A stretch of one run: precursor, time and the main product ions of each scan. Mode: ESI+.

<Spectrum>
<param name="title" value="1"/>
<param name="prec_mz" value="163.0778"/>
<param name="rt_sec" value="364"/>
<mz>105.036 139.061 163.079</mz>
<intensity>100 38 100</intensity>
</Spectrum>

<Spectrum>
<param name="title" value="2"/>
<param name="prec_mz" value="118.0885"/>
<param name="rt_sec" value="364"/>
<mz>87.051 100.116 118.088</mz>
<intensity>14 11 100</intensity>
</Spectrum>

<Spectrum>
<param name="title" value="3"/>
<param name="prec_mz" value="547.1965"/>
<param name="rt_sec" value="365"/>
<mz>229.065 233.081 241.118 248.032 328.286 337.107 338.112 339.143 340.396 365.127 377.212 389.060 515.124 533.526</mz>
<intensity>8 22 9 9 8 100 28 6 8 7 9 9 8 6</intensity>
</Spectrum>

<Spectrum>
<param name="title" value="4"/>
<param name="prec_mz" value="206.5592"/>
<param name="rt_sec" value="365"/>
<mz>105.036 123.084 125.987 139.017 167.104 190.100 196.119 197.013</mz>
<intensity>100 25 33 36 42 35 14 36</intensity>
</Spectrum>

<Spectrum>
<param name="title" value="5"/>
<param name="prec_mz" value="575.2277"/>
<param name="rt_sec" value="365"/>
<mz>171.115 258.915 263.089 321.208 337.107 365.135 366.139 367.146 379.118 416.065 426.107 443.285 521.110 573.168</mz>
<intensity>26 30 28 33 85 100 44 24 32 26 24 28 26 25</intensity>
</Spectrum>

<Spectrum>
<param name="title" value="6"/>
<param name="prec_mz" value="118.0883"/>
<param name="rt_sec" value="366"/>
<mz>111.253 118.088</mz>
<intensity>11 100</intensity>
</Spectrum>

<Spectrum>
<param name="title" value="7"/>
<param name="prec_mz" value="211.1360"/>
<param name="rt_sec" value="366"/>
<mz>105.030 106.040 131.981 141.056 147.078 149.063 150.063 169.083 195.118 197.016</mz>
<intensity>20 21 20 20 9 100 25 14 33 17</intensity>
</Spectrum>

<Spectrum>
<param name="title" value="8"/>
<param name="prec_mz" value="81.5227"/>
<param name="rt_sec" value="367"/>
<mz>76.519 79.019</mz>
<intensity>82 100</intensity>
</Spectrum>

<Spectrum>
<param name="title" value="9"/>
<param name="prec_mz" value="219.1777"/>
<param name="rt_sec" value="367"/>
<mz>97.033 105.035 106.053 160.993 161.132 162.140 177.164 178.994 195.048 197.010 198.016 204.054 216.045 219.177</mz>
<intensity>19 100 16 13 17 16 14 15 21 19 14 26 16 26</intensity>
</Spectrum>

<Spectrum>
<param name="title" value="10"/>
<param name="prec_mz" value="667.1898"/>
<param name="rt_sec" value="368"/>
<mz>242.119 264.128 337.104 338.101 351.210 353.078 354.083 355.085 355.287 356.290 392.986 394.221 513.235 537.947</mz>
<intensity>19 24 17 25 16 100 21 28 15 19 15 21 18 16</intensity>
</Spectrum>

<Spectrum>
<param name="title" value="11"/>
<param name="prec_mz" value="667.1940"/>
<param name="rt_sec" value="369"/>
<mz>87.050 190.212 227.755 269.111 337.107 339.110 351.210 353.081 354.084 356.199 562.188 572.182 588.969 665.272</mz>
<intensity>14 16 13 13 25 20 21 100 29 15 13 13 13 13</intensity>
</Spectrum>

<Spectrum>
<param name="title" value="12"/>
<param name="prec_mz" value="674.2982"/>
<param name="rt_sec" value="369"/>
<mz>125.096 149.064 150.066 163.077 164.083 249.060 253.177 332.155 336.943 337.108 360.180 365.141 435.269 470.117</mz>
<intensity>35 35 36 41 32 51 36 52 34 62 47 100 34 36</intensity>
</Spectrum>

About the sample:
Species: Homo sapiens
Mass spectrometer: maXis
Preparation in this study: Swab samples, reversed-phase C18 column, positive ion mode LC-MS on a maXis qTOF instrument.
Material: swab, eye
Method: C18 column, positive mode, maXis
Title: Surferbiome Morocco
